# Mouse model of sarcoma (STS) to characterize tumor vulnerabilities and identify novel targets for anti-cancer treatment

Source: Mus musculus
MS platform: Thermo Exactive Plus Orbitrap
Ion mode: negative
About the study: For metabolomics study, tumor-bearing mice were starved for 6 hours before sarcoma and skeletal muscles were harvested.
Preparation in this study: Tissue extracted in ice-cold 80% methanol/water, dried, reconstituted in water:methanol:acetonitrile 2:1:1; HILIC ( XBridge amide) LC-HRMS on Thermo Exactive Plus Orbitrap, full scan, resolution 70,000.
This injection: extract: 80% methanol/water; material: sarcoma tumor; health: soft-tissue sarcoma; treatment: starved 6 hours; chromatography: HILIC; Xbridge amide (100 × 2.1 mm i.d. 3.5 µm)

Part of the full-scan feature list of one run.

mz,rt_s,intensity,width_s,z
321.131,496,2.4e5,18,1
250.093,496,2.0e5,6,-
182.059,496,1.5e5,12,-
405.092,496,1.3e5,6,-
244.059,496,8.4e4,12,-
572.306,496,6.6e4,6,-
255.110,496,4.9e4,6,-
228.064,496,3.6e4,12,-
419.108,496,3.3e4,9,-
152.044,496,1.9e4,17,-
143.021,496,1.5e4,8,-
530.106,496,1.4e4,9,-
131.091,496,1.3e4,8,-
442.089,496,1.2e4,7,-
180.066,496,1.2e4,5,-
448.005,496,1.1e4,8,-
256.996,496,1.1e4,11,-
138.020,496,1.0e4,8,-
236.078,497,1.2e5,6,-
176.044,497,6.8e4,11,-
122.985,497,6.3e4,14,-
392.073,497,6.0e4,8,-
213.099,497,3.4e4,9,-
117.004,497,3.1e4,9,-
299.136,497,3.1e4,6,-
147.041,497,2.9e4,8,-
180.941,497,2.7e4,5,-
219.007,497,1.9e4,18,-
118.952,497,1.6e4,6,-
428.027,497,1.1e4,5,-
136.950,497,1.1e4,5,-
258.172,497,9.7e3,5,-
159.015,498,2.1e5,21,1
302.147,498,9.1e4,6,-
176.984,498,5.4e4,11,-
493.168,498,4.7e4,5,-
178.945,498,4.3e4,6,-
172.958,498,4.1e4,10,-
433.147,498,3.3e4,5,-
230.022,498,2.7e4,10,-
134.973,498,2.3e4,6,-
127.001,498,2.1e4,16,-
423.030,498,2.0e4,16,-
194.982,498,1.5e4,5,-
200.955,498,1.4e4,5,-
163.008,498,1.3e4,5,-
204.026,498,1.2e4,6,-
176.949,498,1.2e4,5,-
258.182,500,1.1e5,8,-
132.982,500,7.4e4,11,-
236.992,500,5.7e4,16,-
317.147,500,4.7e4,6,-
323.110,500,3.4e4,5,-
155.002,500,2.3e4,21,-
370.174,500,2.3e4,5,-
175.996,500,2.1e4,15,-
154.947,500,1.9e4,8,-
293.176,500,1.1e4,6,-
280.104,501,2.4e5,7,-
274.141,501,2.1e5,6,-
241.094,501,6.7e4,6,-
348.142,501,4.9e4,6,-
288.132,501,3.5e4,5,-
232.975,501,1.7e4,8,-
193.100,501,1.6e4,6,-
263.055,502,1.9e5,5,-
366.119,502,1.8e5,6,-
383.089,502,1.5e5,6,-
408.166,502,1.2e5,6,-
307.090,502,1.1e5,5,-
573.147,502,1.1e5,6,-
207.089,502,9.9e4,7,-
367.111,502,9.6e4,7,-
485.129,502,7.6e4,5,-
350.114,502,7.3e4,6,-
402.081,502,6.4e4,5,-
161.083,502,4.6e4,6,-
356.158,502,3.2e4,9,-
334.126,503,3.2e5,8,1
266.088,503,2.1e5,9,-
163.099,503,2.0e5,7,-
126.031,503,9.5e4,69,-
164.083,503,7.3e4,7,-
422.181,504,2.7e5,7,-
503.178,504,2.2e5,6,1
587.163,504,1.2e5,7,-
219.175,504,1.0e5,95,-
199.170,504,6.8e4,70,-
648.289,504,6.4e4,5,-
506.210,504,2.8e4,7,-
126.056,504,2.6e4,32,-
517.194,506,3.7e5,6,1
397.104,506,2.1e5,8,-
381.127,506,2.1e5,8,1
426.162,506,1.8e5,7,1
151.051,506,1.5e5,7,-
260.125,506,1.2e5,22,-
394.185,506,1.1e5,11,-
499.144,506,1.1e5,7,-
253.130,506,1.1e5,7,-
375.048,506,9.7e4,9,-
178.099,506,7.6e4,7,-
119.811,506,7.3e4,5,-
364.130,506,6.6e4,5,-
741.331,506,5.7e4,3,-
662.305,506,5.5e4,5,-
577.205,506,4.8e4,6,-
666.287,506,2.9e4,5,-
425.117,506,2.3e4,13,-
158.082,506,2.1e4,41,-
155.046,506,1.9e4,10,-
729.272,507,1.9e5,6,1
514.299,507,1.2e5,5,-
561.229,507,8.3e4,6,-
402.116,507,7.3e4,8,-
294.192,507,6.5e4,12,-
101.024,507,5.8e4,9,-
599.197,507,5.7e4,5,-
256.105,507,4.8e4,6,-
220.996,507,4.7e4,42,-
169.075,507,2.8e4,5,-
161.046,508,3.2e5,7,-
323.097,508,2.7e5,9,1
601.139,508,2.0e5,7,1
425.130,508,1.3e5,6,-
221.067,508,1.1e5,6,-
239.149,508,1.1e5,9,-
277.070,508,1.0e5,11,-
443.141,508,9.3e4,7,-
295.073,508,7.2e4,11,-
339.072,509,9.7e4,9,-
217.119,509,9.6e4,6,-
259.141,509,5.1e4,6,-
194.057,509,4.7e4,9,-
256.237,509,3.4e4,30,-
143.035,509,3.0e4,5,-
131.083,509,2.7e4,15,-
457.052,509,2.1e4,5,-
165.019,509,1.9e4,10,-
127.015,509,1.6e4,25,-
480.184,510,1.9e5,7,1
274.152,510,4.5e4,5,-
185.112,510,4.2e4,67,-
148.063,510,3.7e4,8,-
280.036,510,3.4e4,9,-
203.030,510,2.7e4,25,-
238.982,510,2.4e4,24,-
505.989,510,2.1e4,22,-
241.013,510,2.0e4,6,-
168.991,510,1.9e4,16,-
423.031,510,1.7e4,22,-
120.012,510,1.4e4,11,-
130.051,510,1.3e4,22,-
175.061,510,1.1e4,24,-
239.017,511,1.1e5,17,-
126.003,511,2.6e4,25,-
431.142,511,2.5e4,5,-
199.002,511,2.0e4,22,-
173.009,511,2.0e4,10,-
145.098,511,1.9e4,25,-
158.127,511,1.9e4,24,-
185.155,511,1.7e4,25,-
135.018,511,1.7e4,8,-
101.061,511,1.7e4,24,-
135.045,511,1.5e4,24,-
116.935,511,1.5e4,25,-
317.064,511,1.5e4,6,-
270.003,511,1.4e4,23,-
293.176,511,1.3e4,21,-
123.902,511,1.3e4,21,-
258.039,511,1.2e4,20,-
226.996,511,1.1e4,21,-
339.041,511,1.1e4,5,-
161.994,511,1.1e4,20,-
125.024,511,1.1e4,24,-
145.051,511,1.0e4,22,-
116.007,511,9.9e3,5,-
174.947,513,1.9e5,26,-
221.060,513,8.7e4,8,-
746.287,513,7.8e4,7,-
246.146,513,5.7e4,7,-
178.960,513,4.8e4,25,-
369.022,513,4.4e4,24,-
153.067,513,4.2e4,12,-
322.045,513,3.0e4,22,-
229.012,513,3.0e4,24,-
301.081,513,2.6e4,4,-
416.023,513,2.0e4,25,-
168.999,513,1.9e4,22,-
159.114,513,1.8e4,8,-
273.011,513,1.5e4,21,-
204.027,513,1.4e4,23,-
118.952,513,1.4e4,22,-
158.926,513,1.4e4,21,-
324.093,513,1.4e4,5,-
193.024,513,1.3e4,12,-
581.233,513,1.3e4,8,-
309.171,513,1.3e4,20,-
125.011,513,1.2e4,24,-
401.130,513,1.0e4,6,-
122.025,513,1.0e4,22,-
141.010,513,9.7e3,22,-
151.040,513,9.7e3,24,-
287.148,513,9.4e3,8,-
274.141,514,2.1e5,10,1
244.167,514,1.1e5,8,1
194.938,514,3.3e4,25,-
189.088,514,1.7e4,7,-
157.087,514,1.7e4,26,-
271.117,514,1.7e4,7,-
154.975,514,1.6e4,25,-
331.072,514,1.4e4,12,-
307.081,514,1.3e4,18,-
296.123,514,1.3e4,10,-
216.992,514,1.1e4,20,-
198.984,514,9.8e3,20,-
216.929,515,5.9e4,25,-
252.102,515,2.8e4,7,-
530.173,515,2.8e4,6,-
135.031,515,2.4e4,20,-
167.984,515,2.1e4,24,-
985.920,515,2.1e4,9,-
909.694,515,1.8e4,6,-
196.929,515,1.7e4,19,-
120.017,515,1.3e4,22,-
160.977,515,1.2e4,20,-
307.151,515,1.2e4,7,-
219.000,515,1.2e4,21,-
448.005,515,1.1e4,20,-
241.218,515,9.9e3,19,-
178.973,517,1.1e5,27,-
302.147,517,5.3e4,7,-
254.959,517,3.8e4,24,-
176.949,517,3.4e4,20,-
373.210,517,3.0e4,6,-
985.671,517,2.9e4,6,-
198.918,517,2.2e4,22,-
985.755,517,2.2e4,6,-
985.837,517,2.2e4,6,-
155.002,517,2.2e4,30,-
252.970,517,2.1e4,21,-
259.971,517,1.9e4,21,-
844.789,517,1.9e4,6,-
331.163,517,1.8e4,10,-
302.065,517,1.8e4,10,-
910.003,517,1.7e4,6,-
141.012,517,1.4e4,19,-
909.774,517,1.4e4,9,-
844.721,517,1.2e4,6,-
175.947,517,1.0e4,24,-
142.051,517,9.4e3,21,-
282.107,517,9.3e3,11,-
398.131,518,1.8e5,7,1
260.137,518,1.0e5,9,-
161.011,518,5.0e4,26,1
242.115,518,4.5e4,10,-
202.988,518,3.1e4,30,-
288.132,518,2.1e4,10,-
152.927,518,2.0e4,21,-
986.001,518,1.3e4,7,-
261.129,518,9.6e3,11,-
232.131,520,1.0e5,9,1
605.195,520,3.6e4,10,1
317.147,520,2.3e4,14,-
909.928,520,2.0e4,7,-
327.182,520,1.2e4,21,-
482.262,520,1.2e4,6,-
763.197,521,5.8e4,7,1
587.184,521,2.9e4,7,-
545.172,521,2.8e4,6,-
905.343,521,2.1e4,6,-
747.222,521,2.1e4,6,-
687.201,521,2.0e4,7,-
301.163,521,1.8e4,7,-
433.196,521,1.5e4,7,-
136.963,521,1.3e4,25,-
143.035,521,1.2e4,7,-
274.021,521,1.2e4,20,-
272.150,521,1.2e4,17,-
171.066,521,1.2e4,21,-
305.571,521,9.9e3,15,-
725.240,523,7.4e4,7,1
236.993,523,7.0e4,26,-
238.912,523,4.6e4,15,-
194.982,523,1.9e4,21,-
219.007,523,1.7e4,24,-
240.908,523,9.6e3,10,-
154.056,523,9.5e3,14,-
273.157,524,7.7e4,9,1
160.016,524,3.4e4,25,-
200.955,524,2.5e4,20,-
156.943,524,1.7e4,17,-
180.941,524,1.6e4,15,-
136.950,524,1.2e4,16,-
131.091,524,9.9e3,24,-
132.982,526,1.0e5,24,-
447.212,526,5.2e4,9,1
181.010,526,2.7e4,24,-
283.029,526,2.0e4,24,-
274.153,526,1.3e4,7,-
272.089,526,1.1e4,19,-
163.008,526,9.3e3,19,-
166.984,527,1.8e5,27,-
175.025,527,5.0e4,24,-
178.945,527,4.1e4,13,-
155.010,527,4.1e4,13,-
201.022,527,2.3e4,21,-
188.940,527,2.2e4,12,-
116.929,527,2.2e4,23,-
240.964,527,2.0e4,20,-
224.916,527,1.9e4,13,-
256.996,527,1.9e4,21,-
158.944,527,1.6e4,17,-
210.959,527,1.5e4,20,-
194.906,527,1.4e4,9,-
260.893,527,1.4e4,15,-
228.932,527,1.3e4,7,-
196.994,527,1.1e4,23,-
336.888,527,1.0e4,20,-
174.954,527,1.0e4,19,-
182.989,527,1.0e4,20,-
204.971,527,9.6e3,15,-
172.958,528,6.3e4,24,-
176.044,528,5.5e4,23,-
134.973,528,3.3e4,22,-
154.947,528,3.3e4,24,-
767.252,528,2.9e4,6,-
187.010,528,2.8e4,25,-
232.976,528,2.6e4,24,-
244.142,528,2.1e4,7,-
135.031,528,2.0e4,7,-
198.954,528,1.5e4,21,-
241.018,528,1.3e4,21,-
201.016,528,9.8e3,13,-
152.971,528,9.7e3,16,-
159.015,530,2.7e5,27,-
176.984,530,9.2e4,25,-
117.004,530,4.3e4,24,-
204.913,530,3.8e4,6,-
130.062,530,3.1e4,26,-
126.905,530,2.3e4,12,-
161.013,530,1.9e4,23,-
240.890,530,1.3e4,12,-
827.272,531,8.8e4,7,1
155.059,531,3.2e4,16,-
138.942,531,2.6e4,4,-
119.017,533,2.4e5,56,-
160.949,533,2.2e5,5,-
116.960,533,1.9e5,5,-
220.887,533,1.8e5,4,-
192.018,533,1.4e5,6,-
236.918,533,1.3e5,5,-
230.914,533,1.2e5,5,-
150.947,533,1.1e5,5,-
134.926,533,6.5e4,4,-
256.938,533,6.0e4,4,-
127.001,533,4.5e4,26,-
272.970,533,4.5e4,5,-
224.166,533,3.1e4,7,-
141.011,533,1.8e4,23,-
278.929,534,3.1e5,5,-
334.839,534,3.0e5,5,-
376.907,534,2.7e5,6,-
432.816,534,2.4e5,4,-
232.903,534,1.9e5,5,-
196.926,534,1.8e5,6,-
337.092,534,1.7e5,7,-
328.891,534,1.6e5,6,-
530.792,534,1.5e5,4,-
254.891,534,1.4e5,5,-
384.996,534,1.2e5,6,-
394.860,534,1.2e5,4,-
280.888,534,1.1e5,5,-
289.995,534,1.1e5,8,-
296.883,534,1.0e5,5,-
461.227,534,9.3e4,4,-
196.983,534,7.3e4,6,-
314.906,534,6.2e4,4,-
196.945,534,5.2e4,8,-
354.915,534,3.1e4,7,-
450.845,535,2.0e5,5,-
295.907,535,1.9e5,7,-
299.003,535,1.7e5,21,1
474.883,535,1.6e5,5,-
628.771,535,1.3e5,6,-
292.924,535,1.1e5,21,-
116.978,535,9.7e4,15,-
492.837,535,8.8e4,5,-
237.989,535,8.8e4,11,-
426.868,535,8.4e4,5,-
373.922,535,7.8e4,7,-
728.749,535,7.8e4,6,-
588.892,535,6.4e4,8,-
574.858,535,6.2e4,5,-
466.813,535,6.1e4,6,-
216.994,535,4.6e4,10,-
468.924,535,4.1e4,5,-
471.899,535,4.0e4,5,-
264.961,535,3.2e4,6,-
664.767,535,2.8e4,7,-
